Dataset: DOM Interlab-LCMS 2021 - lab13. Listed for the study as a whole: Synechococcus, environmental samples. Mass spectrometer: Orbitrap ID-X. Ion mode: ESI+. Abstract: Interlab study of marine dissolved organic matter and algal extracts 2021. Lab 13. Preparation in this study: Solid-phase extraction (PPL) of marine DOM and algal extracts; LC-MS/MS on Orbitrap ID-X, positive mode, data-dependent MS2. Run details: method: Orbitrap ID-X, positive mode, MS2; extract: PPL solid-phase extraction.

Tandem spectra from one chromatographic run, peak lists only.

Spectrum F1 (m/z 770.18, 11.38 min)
# Major, >30%
173.54
# Moderate, 5-30%
93.16	95.14	98.47	106.05	109.35	113.90	152.73	157.78	160.60	173.27	173.55	174.13	176.79	183.66	199.11	203.34	205.14	216.17	244.31	248.71	358.27	542.15	599.36	716.83	770.16
# Minor, <5%
104.70	109.17

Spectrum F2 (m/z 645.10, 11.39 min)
# Major, >30%
145.23
# Moderate, 5-30%
87.13	146.23	645.10
# Minor, <5%
89.15	95.18	117.21	123.20	133.23	149.24	153.24	165.25	167.24	173.54	173.55	203.33	233.41	627.90	644.94	645.00

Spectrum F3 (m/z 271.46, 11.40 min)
# Major, >30%
175.32	257.43
# Moderate, 5-30%
69.14	81.15	83.17	93.16	95.18	109.21	119.20	123.20	133.23	137.23	185.32	193.35	203.34	221.37

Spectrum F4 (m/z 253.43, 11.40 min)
# Major, >30%
81.15	95.18	119.20	133.23	137.23	165.25	175.32	203.34	221.37	253.43
# Moderate, 5-30%
57.13	85.04	109.21	123.20	193.35	198.28	235.40

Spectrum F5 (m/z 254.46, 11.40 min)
# Major, >30%
69.14	95.18	198.28	208.41	254.40	254.46
# Moderate, 5-30%
57.13	67.12	81.15	83.17	97.20	109.21	121.22	135.25	173.54	191.37
# Minor, <5%
55.07	212.86	218.95

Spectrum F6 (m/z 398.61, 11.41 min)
# Major, >30%
149.21	215.34
# Moderate, 5-30%
83.17	105.14	150.21	216.35	349.55	363.54
# Minor, <5%
109.21	119.20	135.21	163.24	289.43	303.46	321.49	331.52	363.58	398.76

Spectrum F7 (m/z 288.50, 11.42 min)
# Major, >30%
257.43
# Moderate, 5-30%
93.16	95.18	109.21	119.20	137.23	175.32	185.32	193.35	203.34	221.37	271.46	288.58
# Minor, <5%
123.20	133.23	258.43

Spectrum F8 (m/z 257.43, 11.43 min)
# Major, >30%
95.18	119.20	175.32	193.35	221.37	239.40	257.43
# Moderate, 5-30%
81.15	83.17	93.16	109.21	123.20	133.23	137.23	185.32	203.34
# Minor, <5%
55.07

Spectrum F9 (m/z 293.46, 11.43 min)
# Major, >30%
293.46	293.50
# Moderate, 5-30%
69.14	81.15	95.18	107.19	109.21	119.20	121.22	135.25	147.26	173.30	219.35	233.38	261.41	275.47
# Minor, <5%
146.85	146.86

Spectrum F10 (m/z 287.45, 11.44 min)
# Major, >30%
81.15	95.18	255.47	257.43	287.45	287.49
# Moderate, 5-30%
69.14	93.16	109.21	119.20	121.22	159.27	173.54	175.32	185.32	227.37

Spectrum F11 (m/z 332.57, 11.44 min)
# Major, >30%
81.15	95.18	109.21	187.33	205.36	237.42	283.47	332.66
# Moderate, 5-30%
91.14	109.17	121.22	127.20	139.21	165.22	223.39	240.51	251.41

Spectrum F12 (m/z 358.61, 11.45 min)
# Major, >30%
239.44	263.46	281.49	291.48	309.51
# Moderate, 5-30%
75.10	81.15	93.13	95.18	123.24	173.54	245.43	273.46	276.44	292.49	327.48	327.54	341.57	358.71

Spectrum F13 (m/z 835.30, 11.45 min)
# Major, >30%
313.58	331.61	592.08
# Moderate, 5-30%
95.18	97.12	127.16	145.19	146.84	146.85	146.86	163.22	173.54	173.55	183.32	222.60	239.47	279.51	288.52	314.59	332.62	346.79	353.62	430.11	510.78	514.96	526.45	609.00	741.88

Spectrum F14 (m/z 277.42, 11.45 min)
# Major, >30%
123.17	137.20	139.18	171.29	199.31	217.34	245.36
# Moderate, 5-30%
109.21	145.24	149.21	157.26	173.54	177.23	193.28	217.37	245.40	249.40	277.42	277.45
# Minor, <5%
109.14

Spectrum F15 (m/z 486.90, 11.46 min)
# Major, >30%
243.40	270.55	486.90
# Moderate, 5-30%
81.15	88.16	93.16	95.18	107.19	121.22	123.20	133.23	135.21	173.54	179.28	271.55	283.41	437.65	445.66	455.66	469.72	469.76	486.73	486.77
# Minor, <5%
161.26	451.69	455.69

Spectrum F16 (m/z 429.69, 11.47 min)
# Major, >30%
109.21	173.55	213.37	299.50	331.52	361.57	363.58	393.63	411.66	429.62	429.65	429.69	429.74
# Moderate, 5-30%
95.18	123.20	137.23	167.24	212.37	333.55	379.60	412.66

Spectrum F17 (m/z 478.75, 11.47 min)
# Major, >30%
259.41
# Moderate, 5-30%
95.18	107.19	109.21	115.15	121.22	125.22	133.23	135.21	189.30	203.33	227.35	260.42	383.60	401.63	411.62	429.62	429.65	443.68	443.71	447.68	461.71	461.75	462.68	462.72	478.72	478.76	478.79

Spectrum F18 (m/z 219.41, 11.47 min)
# Major, >30%
55.11	57.13	89.15	219.35
# Moderate, 5-30%
83.17	101.20	107.18	115.09	135.25	138.12	142.26	159.27	173.54	173.55	191.33	201.33	219.39	219.43
# Minor, <5%
148.00

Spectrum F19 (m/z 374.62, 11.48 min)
# Major, >30%
265.44	275.44	307.49
# Moderate, 5-30%
95.14	123.20	173.54	233.38	247.41	251.41	266.45	276.44	293.47	308.50	325.52	339.55	343.55

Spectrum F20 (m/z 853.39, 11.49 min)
# Major, >30%
173.54	173.55	313.58	592.08	593.09
# Moderate, 5-30%
95.18	109.21	169.29	243.45	279.51	296.56	311.64	314.59	353.62	354.62	493.88
# Minor, <5%
94.92	99.10	129.38	149.24	242.98	258.76	259.05	287.55	339.65	342.20	475.88

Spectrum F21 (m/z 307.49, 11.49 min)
# Major, >30%
233.38	247.41	275.44	307.49
# Moderate, 5-30%
81.15	95.18	121.18	121.22	123.20	135.18	145.24	149.24	229.39	231.37	279.47	289.50	307.53

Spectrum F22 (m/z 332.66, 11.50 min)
# Major, >30%
91.14	187.33	205.36	237.42	332.66
# Moderate, 5-30%
81.15	95.18	109.21	121.22	188.34	189.35	206.37	207.38	238.42	240.51	251.41	283.47

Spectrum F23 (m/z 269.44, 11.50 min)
# Major, >30%
111.15	181.34	209.36	237.38	255.41
# Moderate, 5-30%
67.12	81.15	83.13	85.11	93.16	95.18	107.19	121.22	163.31	173.30	191.33	219.36
# Minor, <5%
115.15

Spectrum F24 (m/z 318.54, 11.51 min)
# Major, >30%
255.41
# Moderate, 5-30%
111.15	163.31	181.34	209.36	237.38	256.42	269.44
# Minor, <5%
81.15	95.18	121.22	149.28	173.30	191.33	201.33	219.36

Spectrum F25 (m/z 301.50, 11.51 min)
# Major, >30%
111.15	181.34	237.38	255.41
# Moderate, 5-30%
81.15	83.13	93.16	95.18	107.19	121.22	135.21	163.31	173.30	191.33	209.36	219.35
# Minor, <5%
85.11	115.15

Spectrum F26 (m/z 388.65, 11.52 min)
# Major, >30%
289.47	307.49
# Moderate, 5-30%
261.44	279.47	290.47	293.50	308.50	321.52	339.55	347.53
# Minor, <5%
81.15	95.18	109.21	133.23	348.53	353.58	388.74

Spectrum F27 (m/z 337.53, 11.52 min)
# Major, >30%
247.41	275.44	307.49
# Moderate, 5-30%
81.15	95.18	109.21	119.20	121.22	123.20	133.23	147.26	173.55	229.39	261.44	279.47	289.47

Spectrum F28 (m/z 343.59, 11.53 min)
# Major, >30%
81.15	95.18	109.21	230.39	275.47	276.44	280.48	293.50	294.47	326.53
# Moderate, 5-30%
121.22	247.45	248.42	265.48	277.45	279.51

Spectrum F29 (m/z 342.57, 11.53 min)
# Major, >30%
149.24	229.39	247.41	275.44	279.47	293.47	325.52
# Moderate, 5-30%
191.30	201.36	219.32	257.41	276.44	280.48	293.50	311.49	326.53

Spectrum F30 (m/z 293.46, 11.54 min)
# Major, >30%
57.13	69.14	81.15	95.18	107.19	109.21	119.20	121.22	247.41	261.41	275.44	275.47	293.47	293.50
# Moderate, 5-30%
149.24	233.38

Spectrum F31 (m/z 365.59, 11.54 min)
# Major, >30%
365.59
# Moderate, 5-30%
81.15	95.18	107.19	173.54	365.56
# Minor, <5%
69.14	93.16	109.21	121.22	123.20	135.21	149.24	333.50	333.54	365.53

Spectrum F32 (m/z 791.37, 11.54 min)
# Major, >30%
117.21	173.54	175.31	233.41	791.37
# Moderate, 5-30%
99.18	115.19	118.21	169.65	173.53	176.31	183.91	190.23	196.79	212.30	214.54	240.04	246.58	266.31	291.50	337.47	374.47	603.79	619.92	774.33	775.33	785.22
# Minor, <5%
98.91

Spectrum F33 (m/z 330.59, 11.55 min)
# Major, >30%
81.15	95.18	109.21	121.22	135.25	217.41	235.44	281.49
# Moderate, 5-30%
67.12	83.17	93.16	123.24	139.25	263.46	313.55	330.64

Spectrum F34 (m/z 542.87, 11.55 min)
# Major, >30%
73.14	95.14	95.18	107.19	109.21	125.22	133.22	133.23	145.23	163.24	173.54	173.55	187.30	199.37	270.55	327.52	461.67	501.74	542.78	542.82	542.86	542.98
# Moderate, 5-30%
476.71	493.74	543.02

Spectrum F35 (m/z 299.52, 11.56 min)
# Major, >30%
239.44	267.46	299.52
# Moderate, 5-30%
57.09	81.15	95.18	109.21	121.22	133.23	173.54	203.38	221.41	249.43	299.46	299.50	299.65

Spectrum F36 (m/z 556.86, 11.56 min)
# Major, >30%
73.14	145.23
# Moderate, 5-30%
87.13	89.15	95.18	107.19	109.21	133.22	146.23	169.25	173.54	173.55	270.55	279.37	327.53	371.60	515.77	539.84	556.81	556.85	556.92	557.01
# Minor, <5%
489.73	507.73	507.76	525.77

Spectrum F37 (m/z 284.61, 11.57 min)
# Major, >30%
235.40	284.61
# Moderate, 5-30%
95.18	109.21	123.20	133.23	137.23	189.35	199.35	207.38	217.37	253.43	271.46
# Minor, <5%
60.14	81.15	119.20

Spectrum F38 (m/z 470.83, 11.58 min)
# Major, >30%
89.15	133.22	173.54	453.79	470.89
# Moderate, 5-30%
71.16	95.18	107.19	109.17	109.21	151.26	161.29	177.29	197.31	207.34	270.55	327.53	421.64	429.65	430.66	435.78	453.67	454.80	470.69	470.73

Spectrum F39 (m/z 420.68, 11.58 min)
# Major, >30%
137.20	169.25	201.31	371.55	420.66
# Moderate, 5-30%
81.15	115.15	147.26	151.23	165.25	207.34	225.37	239.40	243.40	311.47	329.50	385.58	403.61

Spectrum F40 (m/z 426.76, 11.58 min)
# Major, >30%
71.16	89.15	133.22	409.72
# Moderate, 5-30%
69.14	85.19	95.18	101.16	123.20	130.22	133.23	173.54	177.29	215.41	283.46	359.58	377.57	410.73	426.65	426.76

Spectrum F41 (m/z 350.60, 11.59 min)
# Major, >30%
215.34
# Moderate, 5-30%
81.15	83.17	95.18	109.21	111.19	117.17	119.20	121.22	123.20	133.23	151.25	273.46	301.48	319.51	333.54	350.69

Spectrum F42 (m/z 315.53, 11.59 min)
# Major, >30%
95.18	187.33	205.36	237.42	239.44	267.46
# Moderate, 5-30%
67.12	81.15	107.19	109.21	121.22	163.31	189.35	233.38	251.41	315.51

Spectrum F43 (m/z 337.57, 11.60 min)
# Major, >30%
89.15	321.58	337.53
# Moderate, 5-30%
71.16	81.15	85.19	95.18	109.21	119.20	133.22	163.27	173.54	195.32	305.48	305.51	337.57

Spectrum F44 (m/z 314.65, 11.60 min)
# Major, >30%
67.12	81.15	95.18	109.21	121.22	187.33	205.36	233.38	237.42	251.41	296.62
# Moderate, 5-30%
69.14	107.19	119.20	189.35	314.65

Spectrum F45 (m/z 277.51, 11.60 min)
# Major, >30%
57.13	71.16	89.15	151.25	245.40
# Moderate, 5-30%
85.19	130.22	133.22	143.23	145.24	157.26	171.29	199.35	217.37	277.45	277.49

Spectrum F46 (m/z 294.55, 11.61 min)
# Major, >30%
57.13	71.16	89.15	109.21	133.22	149.28	151.25	235.40	277.51
# Moderate, 5-30%
85.19	95.18	107.19	137.23	262.44	263.43	277.49

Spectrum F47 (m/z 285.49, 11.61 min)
# Major, >30%
235.40
# Moderate, 5-30%
95.18	109.21	119.20	123.20	133.23	151.26	189.35	199.35	207.38	217.37	253.43	267.46	271.46
# Minor, <5%
81.15	147.26

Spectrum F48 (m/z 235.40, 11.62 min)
# Major, >30%
133.23	189.35	235.40
# Moderate, 5-30%
67.12	81.15	91.14	93.16	95.18	109.21	119.20	123.20	137.23	147.26	151.26	207.38	217.37
# Minor, <5%
105.14	222.16

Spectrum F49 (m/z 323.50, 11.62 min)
# Major, >30%
323.51
# Moderate, 5-30%
109.21	149.24	277.45	283.47	291.48	323.54
# Minor, <5%
95.18	107.19	121.22	135.21	135.25	221.34	263.43	273.46	305.51

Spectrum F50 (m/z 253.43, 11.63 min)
# Major, >30%
179.32	235.40
# Moderate, 5-30%
81.15	93.16	95.18	109.21	119.20	123.20	133.23	151.26	189.35	193.35	198.28	207.38	221.37	253.43

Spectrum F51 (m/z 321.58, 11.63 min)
# Major, >30%
71.16	89.15	219.35	289.47	321.52
# Moderate, 5-30%
81.15	95.18	97.12	107.19	109.21	121.22	133.22	191.33	195.32	245.40	280.37	321.56
